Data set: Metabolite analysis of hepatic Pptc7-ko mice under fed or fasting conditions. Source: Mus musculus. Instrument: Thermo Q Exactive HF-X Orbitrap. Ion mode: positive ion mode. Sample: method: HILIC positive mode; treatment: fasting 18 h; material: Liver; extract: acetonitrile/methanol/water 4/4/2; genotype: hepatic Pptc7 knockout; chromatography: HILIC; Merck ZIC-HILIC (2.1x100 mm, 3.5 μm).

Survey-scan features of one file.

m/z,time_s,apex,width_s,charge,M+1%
82.004,1436,5.9e5,6,-,-
123.055,1436,6.3e5,5,-,-
123.750,1437,3.2e5,3,-,-
123.055,1437,5.9e5,4,-,-
121.101,1437,3.2e5,9,-,-
83.061,1438,2.5e6,7,-,-
123.749,1438,1.0e6,3,-,-
124.426,1438,9.6e5,6,-,-
122.745,1438,9.3e5,4,-,-
72.069,1438,9.0e5,3,-,-
96.069,1438,9.0e5,2,-,-
126.094,1438,8.6e5,9,-,-
123.117,1438,4.0e5,10,-,-
124.112,1441,4.0e5,4,-,-
123.055,1442,6.5e5,3,-,-
68.050,1442,2.8e6,2,-,-
83.050,1443,9.3e5,15,-,-
80.037,1444,7.0e5,33,-,-
97.076,1444,1.4e6,4,-,-
106.040,1444,5.1e5,16,-,-
91.029,1445,6.4e5,4,-,-
122.059,1445,3.2e5,4,-,-
68.050,1445,3.2e6,16,-,-
126.094,1447,8.1e5,3,-,-
123.055,1449,7.4e5,6,-,-
99.056,1449,4.0e6,17,-,-
83.061,1449,2.4e6,4,-,-
97.076,1449,9.9e5,2,-,-
123.168,1451,2.8e6,5,-,-
124.177,1451,2.6e6,4,-,-
122.989,1451,1.9e6,4,-,-
123.996,1451,1.8e6,4,-,-
82.101,1451,7.6e5,3,-,-
82.004,1451,5.5e5,5,-,-
122.992,1451,9.9e5,6,-,-
123.055,1453,7.0e5,4,-,-
126.094,1454,8.7e5,11,-,-
123.008,1454,4.1e5,7,-,-
123.150,1454,3.2e5,4,-,-
83.061,1455,3.1e6,7,1,6
122.071,1455,1.0e6,3,-,-
97.076,1455,9.2e5,2,-,-
148.087,1455,6.9e5,17,-,-
175.098,1455,6.7e5,2,-,-
160.074,1455,5.6e5,5,-,-
147.066,1455,4.4e5,4,-,-
193.108,1455,4.1e5,3,-,-
200.093,1455,3.9e5,2,-,-
83.050,1456,1.0e6,13,-,-
122.745,1457,4.4e5,3,-,-
123.117,1457,4.2e5,17,-,-
84.056,1459,1.8e6,9,-,-
123.055,1460,7.1e5,11,-,-
150.098,1460,3.2e5,8,-,-
83.061,1461,3.2e6,4,-,-
96.069,1461,1.3e6,3,-,-
126.094,1461,1.1e6,9,-,-
97.076,1461,8.8e5,4,-,-
124.062,1461,5.5e5,40,-,-
147.066,1461,3.5e5,7,-,-
152.082,1461,3.3e5,8,-,-
133.059,1462,3.5e5,35,-,-
123.414,1465,8.2e5,3,-,-
122.746,1466,7.6e5,3,-,-
124.426,1466,5.8e5,5,-,-
124.112,1466,3.9e5,21,-,-
124.177,1466,2.1e6,20,-,-
122.990,1466,1.9e6,9,-,-
123.996,1466,1.6e6,9,-,-
123.749,1466,6.3e5,4,-,-
82.004,1466,5.6e5,9,-,-
84.056,1467,1.5e6,10,-,-
80.037,1468,9.7e5,36,-,-
123.055,1468,7.1e5,11,-,-
122.746,1469,8.2e5,3,-,-
91.055,1469,4.9e5,73,-,-
123.117,1470,4.8e5,8,-,-
126.094,1473,7.3e5,4,-,-
68.050,1474,3.7e6,33,-,-
100.040,1474,2.7e6,54,-,-
83.061,1474,2.1e6,4,-,-
84.056,1474,1.5e6,18,-,-
112.051,1474,5.6e5,34,-,-
123.151,1474,3.5e5,10,-,-
124.159,1474,3.4e5,8,-,-
122.746,1475,7.1e5,3,-,-
123.749,1475,5.7e5,5,-,-
124.177,1478,1.7e6,9,-,-
123.055,1479,4.1e5,15,-,-
83.061,1481,2.8e6,4,1,5
97.076,1481,1.2e6,2,-,-
126.094,1481,8.6e5,8,-,-
112.051,1482,5.2e5,3,-,-
122.992,1485,1.5e6,4,-,-
82.006,1485,4.4e5,3,-,-
119.060,1486,3.6e5,3,-,-
123.007,1486,3.4e5,21,-,-
124.177,1487,2.1e6,14,-,-
83.061,1487,2.1e6,7,-,-
123.151,1487,3.6e5,6,-,-
126.094,1488,8.2e5,11,-,-
125.086,1490,6.8e5,8,-,-
123.151,1493,3.6e5,4,-,-
100.040,1493,1.7e6,5,-,-
97.076,1493,1.0e6,3,-,-
80.037,1493,9.3e5,8,-,-
109.076,1493,5.8e5,6,-,-
82.004,1494,6.1e5,9,-,-
122.746,1494,7.4e5,4,-,-
123.414,1495,7.5e5,8,-,-
